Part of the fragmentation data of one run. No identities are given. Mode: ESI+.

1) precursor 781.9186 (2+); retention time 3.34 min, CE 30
171.077:14 257.124:22 268.165:12 270.145:13 342.214:27 725.394:32 853.452:30 924.489:38 1193.627:100 1194.627:46

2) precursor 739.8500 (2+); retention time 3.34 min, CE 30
189.087:100 190.090:5 268.130:7 387.204:5 603.277:9 651.309:5 691.343:5 748.364:7 876.422:12 1290.618:6

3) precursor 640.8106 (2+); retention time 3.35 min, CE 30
155.081:49 183.149:12 229.155:100 286.177:24 342.167:23 343.169:25 397.171:15 415.181:12 541.308:12 797.344:11

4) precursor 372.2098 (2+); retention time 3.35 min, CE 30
86.060:32 86.096:22 89.060:21 129.102:100 130.050:23 133.086:22 147.076:47 157.097:28 204.098:26 317.146:72

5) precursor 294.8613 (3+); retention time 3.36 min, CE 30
102.091:82 123.117:100 136.076:34 143.094:49 193.138:77 202.107:85 216.123:58 250.154:18 302.196:42 345.238:28

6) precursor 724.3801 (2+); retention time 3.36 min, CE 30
343.161:11 428.256:10 496.762:21 497.264:8 555.289:12 612.311:24 822.448:10 879.468:10 992.516:100 993.518:37

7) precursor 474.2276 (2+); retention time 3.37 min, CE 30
120.081:16 171.077:15 177.102:19 188.103:6 189.087:100 190.091:7 254.114:6 272.124:9 284.161:7 527.284:8

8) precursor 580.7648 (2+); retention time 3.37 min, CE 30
127.087:53 155.082:87 171.076:69 177.102:88 226.119:54 244.129:100 258.109:83 301.151:81 434.204:40 713.312:44

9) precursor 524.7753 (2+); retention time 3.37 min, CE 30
127.087:15 147.076:15 155.082:25 215.139:34 226.154:6 227.102:7 244.129:100 254.150:12 272.161:22 329.181:8

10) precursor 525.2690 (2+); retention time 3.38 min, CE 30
127.087:20 147.076:14 155.081:35 169.133:11 215.139:35 226.119:8 244.129:100 254.150:18 272.160:27 329.182:14

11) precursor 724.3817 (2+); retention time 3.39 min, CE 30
343.161:12 428.204:17 429.215:13 430.219:13 496.762:23 555.287:12 612.310:26 879.472:10 992.516:100 993.518:44

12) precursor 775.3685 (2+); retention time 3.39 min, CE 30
171.076:25 260.124:100 261.128:7 651.308:5 674.315:12 748.360:8 876.423:10 877.427:5 1134.561:5 1290.618:9

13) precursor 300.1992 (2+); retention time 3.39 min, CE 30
102.091:66 123.117:41 193.138:100 193.640:24 202.107:31 216.123:34 300.199:10 302.196:21 345.237:8 416.227:12

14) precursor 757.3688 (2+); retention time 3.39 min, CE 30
155.082:21 215.139:19 229.155:100 268.129:21 399.224:46 496.277:80 553.300:18 718.350:18 793.349:18 1018.460:31

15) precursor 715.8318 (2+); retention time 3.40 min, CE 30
171.077:34 188.103:6 260.124:100 261.127:8 284.160:4 318.145:6 355.197:5 455.264:5 483.257:7 577.262:7

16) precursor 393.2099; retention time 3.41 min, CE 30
70.065:1 72.081:1 86.096:2 120.081:1 393.209:100

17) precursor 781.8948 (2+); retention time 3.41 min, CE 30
241.118:6 286.139:9 458.189:9 496.762:11 555.287:7 612.311:16 879.469:7 992.516:100 993.518:34 1277.651:8

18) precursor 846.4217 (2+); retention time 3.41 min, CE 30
155.081:57 215.139:100 272.160:63 985.434:39 1125.528:30 1153.522:33 1210.546:60 1392.690:63 1420.685:31 1477.705:37

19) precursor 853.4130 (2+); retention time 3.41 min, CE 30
171.076:54 214.119:19 242.114:100 313.187:45 341.182:33 416.214:60 748.361:20 819.401:19 876.422:29 1290.613:45

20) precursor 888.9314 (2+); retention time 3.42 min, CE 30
171.076:63 242.114:100 260.124:35 313.187:47 341.182:40 487.251:46 577.263:31 876.422:28 1290.613:46 1291.615:33

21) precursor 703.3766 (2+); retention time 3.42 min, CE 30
171.076:84 187.108:48 244.129:37 618.322:36 837.457:50 952.484:100 953.487:37 1049.538:24 1122.593:31 1235.640:31

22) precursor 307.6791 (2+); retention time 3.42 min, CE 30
70.065:6 72.081:45 86.060:87 86.096:31 129.102:64 157.097:18 189.087:100 197.165:7 225.160:9 313.187:7

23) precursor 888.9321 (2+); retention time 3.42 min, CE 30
171.076:59 242.114:100 313.187:47 341.182:36 487.251:51 819.399:21 876.422:34 901.442:20 1290.611:48 1291.619:34

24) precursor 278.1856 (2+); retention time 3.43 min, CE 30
70.065:7 123.117:30 140.143:10 159.065:9 171.125:100 171.627:16 202.107:20 216.123:22 258.170:23 278.186:8

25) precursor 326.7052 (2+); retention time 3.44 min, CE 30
70.065:65 72.081:58 86.096:47 147.076:29 169.133:22 185.165:43 197.128:16 213.160:16 227.102:16 244.129:100

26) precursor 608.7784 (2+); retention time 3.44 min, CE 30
171.076:30 177.102:11 188.103:18 189.087:100 284.160:9 371.156:11 460.256:11 513.229:9 541.225:29 729.304:15

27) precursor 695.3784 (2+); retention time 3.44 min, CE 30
171.076:81 187.108:55 244.129:38 610.326:36 821.463:52 936.490:100 937.492:38 1033.543:27 1106.594:28 1219.642:27

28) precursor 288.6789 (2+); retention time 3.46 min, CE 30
70.065:50 86.096:40 110.071:57 116.071:100 117.074:4 160.608:9 178.134:4 223.155:33 251.150:42 252.154:5

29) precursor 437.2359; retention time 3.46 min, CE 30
70.065:1 86.096:1 120.081:1 437.235:100

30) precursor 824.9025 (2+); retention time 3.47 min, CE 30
171.076:69 189.123:14 242.113:74 359.193:100 651.310:13 748.362:15 773.381:25 819.400:13 876.419:23 1290.615:24

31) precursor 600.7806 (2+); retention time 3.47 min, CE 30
171.077:34 173.092:100 177.102:14 188.103:18 256.165:11 284.161:14 371.157:13 460.255:11 541.225:34 713.310:14

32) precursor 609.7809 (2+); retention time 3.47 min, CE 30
171.076:32 183.149:48 189.087:100 215.139:53 226.118:39 272.161:41 311.208:48 368.229:33 396.224:35 482.297:30

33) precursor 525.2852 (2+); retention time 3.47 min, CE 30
127.087:39 143.118:47 155.081:51 171.113:23 183.149:25 187.108:100 244.129:24 357.177:40 454.229:61 511.249:33

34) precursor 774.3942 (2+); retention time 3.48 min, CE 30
155.081:54 183.149:23 215.139:100 272.161:62 841.381:29 1066.490:56 1248.632:61 1249.636:24 1276.633:31 1333.655:39

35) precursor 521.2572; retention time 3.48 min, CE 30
57.918:5 70.065:1 86.096:1 521.256:100

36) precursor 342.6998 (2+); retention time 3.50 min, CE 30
72.081:10 86.096:58 87.055:9 133.061:20 213.087:44 215.139:23 230.113:36 243.134:100 244.137:10 356.218:22

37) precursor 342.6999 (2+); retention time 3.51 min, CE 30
86.096:59 87.055:9 133.061:21 213.087:40 215.139:23 230.113:35 243.134:100 244.137:14 340.187:6 356.218:22

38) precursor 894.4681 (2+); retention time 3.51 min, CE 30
169.133:14 337.187:15 365.181:10 422.203:20 837.458:23 952.485:16 1235.639:100 1236.639:46 1405.747:16 1406.740:10

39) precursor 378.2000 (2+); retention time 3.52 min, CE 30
86.096:100 115.087:12 157.061:18 167.081:23 175.071:11 184.108:20 203.066:16 212.103:76 229.155:73 309.145:13

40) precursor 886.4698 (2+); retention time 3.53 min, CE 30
169.134:13 337.186:14 365.180:9 422.202:20 821.463:25 936.490:14 1219.643:100 1220.642:44 1389.752:19 1390.750:9

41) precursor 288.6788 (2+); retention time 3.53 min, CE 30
70.065:60 86.096:40 110.071:62 116.071:100 129.102:5 130.065:6 160.608:7 223.155:34 251.150:44 252.153:5

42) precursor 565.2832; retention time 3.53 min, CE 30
70.065:1 565.282:100

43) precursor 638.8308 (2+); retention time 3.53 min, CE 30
155.081:60 187.072:11 215.139:100 226.119:12 272.161:51 408.261:8 465.280:9 493.277:18 539.319:10 550.299:8

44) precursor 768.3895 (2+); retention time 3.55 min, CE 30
155.081:26 171.076:20 187.071:34 255.134:28 303.130:48 343.160:21 400.182:100 457.203:46 624.336:23 1080.532:35

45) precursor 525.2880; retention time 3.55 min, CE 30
70.065:1 525.287:100

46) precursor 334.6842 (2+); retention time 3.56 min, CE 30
86.096:51 141.102:10 156.102:11 167.081:11 184.109:13 195.077:9 201.123:100 202.127:8 212.103:59 229.154:53

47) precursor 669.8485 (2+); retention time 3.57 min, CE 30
171.076:11 184.108:6 212.103:39 213.106:19 229.155:100 230.158:39 270.144:6 399.224:26 440.252:11 441.254:19

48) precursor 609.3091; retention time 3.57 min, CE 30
70.065:1 609.308:100

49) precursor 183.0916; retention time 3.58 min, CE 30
70.065:1 86.097:1 97.969:2 113.964:1 137.080:1 141.959:1 155.118:1 183.092:100

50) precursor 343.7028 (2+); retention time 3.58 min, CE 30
86.097:19 185.165:9 199.180:9 214.130:22 229.155:49 413.229:11 430.256:100 431.259:27 458.251:82 459.255:21

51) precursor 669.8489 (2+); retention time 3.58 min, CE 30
171.077:21 212.103:16 229.155:100 230.158:26 242.150:11 270.145:15 286.176:13 341.181:10 399.224:58 400.226:12

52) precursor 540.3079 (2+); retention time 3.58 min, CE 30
155.118:9 183.113:9 200.139:59 215.139:100 308.197:12 409.247:9 537.304:13 620.340:17 638.351:17 852.478:10

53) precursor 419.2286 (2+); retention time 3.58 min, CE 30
155.082:35 183.149:30 213.087:21 217.134:18 230.113:100 252.134:19 263.139:45 337.224:44 365.218:18 399.203:13

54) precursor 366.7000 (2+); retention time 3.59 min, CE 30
84.044:58 86.096:33 101.071:100 102.055:56 118.086:76 120.081:60 227.102:16 233.165:55 261.159:34 389.218:21

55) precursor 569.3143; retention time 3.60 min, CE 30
63.258:5 569.314:100

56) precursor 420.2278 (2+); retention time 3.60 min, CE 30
133.061:13 155.082:26 183.149:34 213.087:21 217.133:18 230.113:100 252.134:20 337.224:49 365.219:17 399.204:15

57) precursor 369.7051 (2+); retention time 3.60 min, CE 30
86.096:17 116.071:100 152.082:10 247.155:6 251.150:5 272.124:7 275.150:8 293.161:17 377.182:10 413.203:5

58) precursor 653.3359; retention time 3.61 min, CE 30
70.065:1 244.129:1 653.335:100

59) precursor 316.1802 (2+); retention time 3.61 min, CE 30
69.034:28 86.096:18 87.044:39 89.060:100 99.044:16 111.044:14 122.065:19 133.086:32 144.079:12 157.133:37

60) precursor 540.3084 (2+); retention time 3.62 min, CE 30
200.139:57 201.143:13 215.139:100 216.143:27 228.134:9 308.197:14 620.339:10 621.338:12 638.351:10 639.353:12

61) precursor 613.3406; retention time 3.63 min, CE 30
613.077:1 613.133:1 613.340:100 613.544:1 613.604:1

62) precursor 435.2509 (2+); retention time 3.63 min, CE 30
95.049:10 99.044:9 111.044:29 113.060:9 133.086:100 151.097:10 155.070:21 177.112:16 195.123:9 199.097:9

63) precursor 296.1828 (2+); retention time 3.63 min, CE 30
73.028:25 80.054:26 87.044:7 89.060:100 90.063:3 102.067:21 120.081:3 124.081:9 133.086:45 177.112:8

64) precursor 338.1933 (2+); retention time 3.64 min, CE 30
87.044:39 89.060:100 99.044:19 100.052:8 111.044:14 122.065:17 129.055:6 133.086:38 144.078:10 155.070:11

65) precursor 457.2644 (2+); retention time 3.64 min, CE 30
99.044:11 111.044:26 133.086:100 137.060:10 151.097:9 155.070:16 177.112:17 195.123:10 199.096:11 229.154:13

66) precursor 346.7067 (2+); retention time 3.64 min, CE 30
87.044:32 89.060:100 99.044:17 111.044:12 122.065:15 131.070:7 133.086:47 144.078:11 155.070:13 177.112:9

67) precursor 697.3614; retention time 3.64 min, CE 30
697.043:1 697.108:1 697.361:100 697.607:1 697.681:1

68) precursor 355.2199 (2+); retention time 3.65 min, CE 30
87.044:26 89.060:100 99.044:16 111.044:12 122.065:9 133.086:55 144.078:10 155.070:10 175.096:7 177.112:12

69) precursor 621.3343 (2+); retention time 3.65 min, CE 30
200.139:11 215.139:100 216.142:7 242.150:9 263.139:9 308.197:12 391.234:9 409.246:9 537.305:11 638.350:16

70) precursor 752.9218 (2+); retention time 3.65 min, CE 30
215.139:100 226.118:36 340.162:52 425.251:17 453.245:38 620.339:18 638.351:34 834.470:15 852.482:65 853.485:21

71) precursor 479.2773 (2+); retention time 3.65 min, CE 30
111.044:26 113.060:10 131.070:8 133.086:100 137.059:8 151.097:8 155.070:18 177.112:17 195.123:10 199.096:12

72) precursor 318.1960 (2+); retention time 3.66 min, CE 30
73.028:24 80.054:25 87.044:7 89.060:100 90.063:3 102.067:20 124.081:10 133.086:43 146.094:2 177.112:8

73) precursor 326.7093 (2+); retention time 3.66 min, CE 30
70.065:4 73.028:13 80.054:20 87.044:8 89.060:100 102.067:19 124.081:12 133.086:54 177.112:14 244.129:5

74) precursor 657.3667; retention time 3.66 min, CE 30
73.042:5 657.367:100

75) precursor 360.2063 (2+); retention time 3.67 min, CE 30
83.049:6 87.044:36 89.060:100 99.044:16 100.052:7 111.044:14 122.065:17 133.086:38 144.078:10 155.070:11

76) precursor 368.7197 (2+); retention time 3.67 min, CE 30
87.044:34 89.060:100 99.044:16 111.044:13 122.065:14 131.070:7 133.086:47 144.078:9 155.070:10 177.112:9

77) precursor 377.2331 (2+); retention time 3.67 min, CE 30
87.044:31 89.060:100 99.044:17 111.044:12 122.065:10 131.070:8 133.086:62 144.078:11 155.070:13 177.112:12

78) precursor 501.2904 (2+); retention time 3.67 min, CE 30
111.044:22 113.060:10 131.070:8 133.086:100 137.060:10 151.096:8 155.070:15 177.112:17 195.123:9 199.096:10

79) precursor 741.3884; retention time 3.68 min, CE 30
741.039:1 741.110:1 741.388:100 741.736:1

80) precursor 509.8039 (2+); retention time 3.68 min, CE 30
111.044:15 131.070:8 133.086:100 151.096:10 155.070:12 177.112:20 195.123:14 199.097:8 239.150:8 243.122:8

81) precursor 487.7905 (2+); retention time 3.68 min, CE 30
111.044:15 113.060:7 131.071:8 133.086:100 151.096:9 155.070:12 177.112:20 195.123:12 239.150:9 243.123:8

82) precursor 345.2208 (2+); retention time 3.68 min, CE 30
86.096:31 110.071:58 116.071:42 223.155:42 229.155:54 251.150:100 252.153:12 364.234:13 461.287:29 462.291:8

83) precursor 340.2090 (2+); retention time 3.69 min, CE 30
73.028:23 80.054:25 87.044:8 89.060:100 90.063:4 102.068:23 124.081:10 133.086:45 146.094:4 177.112:7

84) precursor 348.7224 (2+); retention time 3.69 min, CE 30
80.054:20 87.044:8 89.060:100 90.063:4 102.067:20 124.081:11 133.086:60 146.094:4 155.099:3 177.112:14

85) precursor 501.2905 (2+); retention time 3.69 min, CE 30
111.044:19 113.060:7 133.086:100 134.089:7 137.060:7 155.070:11 177.112:15 195.123:9 199.097:7 243.124:6

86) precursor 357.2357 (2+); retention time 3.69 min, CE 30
80.054:18 87.044:8 89.060:100 90.063:4 102.067:21 124.081:15 133.086:70 146.094:5 155.099:8 177.112:23

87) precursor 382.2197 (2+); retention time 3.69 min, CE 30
87.044:37 89.060:100 99.044:18 111.044:12 122.065:17 129.055:6 133.086:44 144.078:10 155.070:9 177.112:7

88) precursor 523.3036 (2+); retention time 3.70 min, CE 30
111.044:19 113.060:8 131.070:6 133.086:100 137.060:8 151.096:7 155.071:12 177.112:16 195.123:7 243.123:7

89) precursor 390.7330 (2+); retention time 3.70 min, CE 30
87.044:36 89.060:100 99.044:18 111.044:12 122.065:13 131.070:6 133.086:53 144.078:9 155.070:11 177.112:10

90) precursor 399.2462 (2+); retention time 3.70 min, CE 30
87.044:29 89.060:100 99.044:16 111.044:12 122.065:9 133.086:62 144.078:8 155.070:12 166.091:8 177.112:15

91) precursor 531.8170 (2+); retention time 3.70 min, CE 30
111.044:13 113.060:6 131.070:7 133.086:100 137.059:7 155.070:11 177.112:21 195.123:10 199.096:9 239.149:9

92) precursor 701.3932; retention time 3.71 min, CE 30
77.934:5 701.393:100

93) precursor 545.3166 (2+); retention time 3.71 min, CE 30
131.070:7 133.086:100 137.060:9 151.096:5 155.070:13 177.112:16 195.122:7 199.096:8 243.123:6 287.148:5

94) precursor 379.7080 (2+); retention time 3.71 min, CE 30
89.060:100 102.055:38 118.086:80 133.086:71 143.118:36 217.134:68 227.103:58 245.129:54 268.166:29 344.183:30

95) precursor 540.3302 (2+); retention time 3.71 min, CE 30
131.070:6 133.086:100 155.070:10 177.112:23 195.123:13 199.096:8 215.139:9 239.148:8 243.121:6 287.149:6

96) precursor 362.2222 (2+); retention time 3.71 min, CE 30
80.054:24 87.044:9 89.060:100 90.063:3 102.068:22 124.081:12 133.086:49 146.094:2 155.099:2 177.112:9

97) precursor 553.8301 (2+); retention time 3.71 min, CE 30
133.086:100 137.060:8 155.070:13 177.112:21 195.124:10 199.097:9 200.139:8 229.155:27 326.208:86 327.208:13

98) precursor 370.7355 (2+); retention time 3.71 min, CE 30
80.054:17 87.044:9 89.060:100 90.063:3 102.068:20 124.081:11 133.086:56 146.094:3 155.099:5 177.113:13

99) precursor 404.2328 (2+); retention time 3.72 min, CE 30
87.044:39 89.060:100 99.044:17 111.044:13 122.065:16 129.055:6 133.086:52 144.078:11 155.070:11 177.112:8

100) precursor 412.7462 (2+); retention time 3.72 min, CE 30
87.044:34 89.060:100 99.044:17 111.044:12 122.065:11 131.070:7 133.086:60 144.078:8 155.070:11 177.112:10

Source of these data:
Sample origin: Lacticaseibacillus casei
MS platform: Thermo Orbitrap Exploris 120
Time: 2 hours
Medium: MRS
Dose: 1.5 mM
Material: bacterial cells
Method: positive ion mode, reversed phase
Genotype: wild type
Treatment: hydrogen peroxide oxidative stress
Title: Study on the metabolic pathways of evolutionary Lacticaseibacillus casei and wild-type Lacticaseibacillus casei under oxidative stress
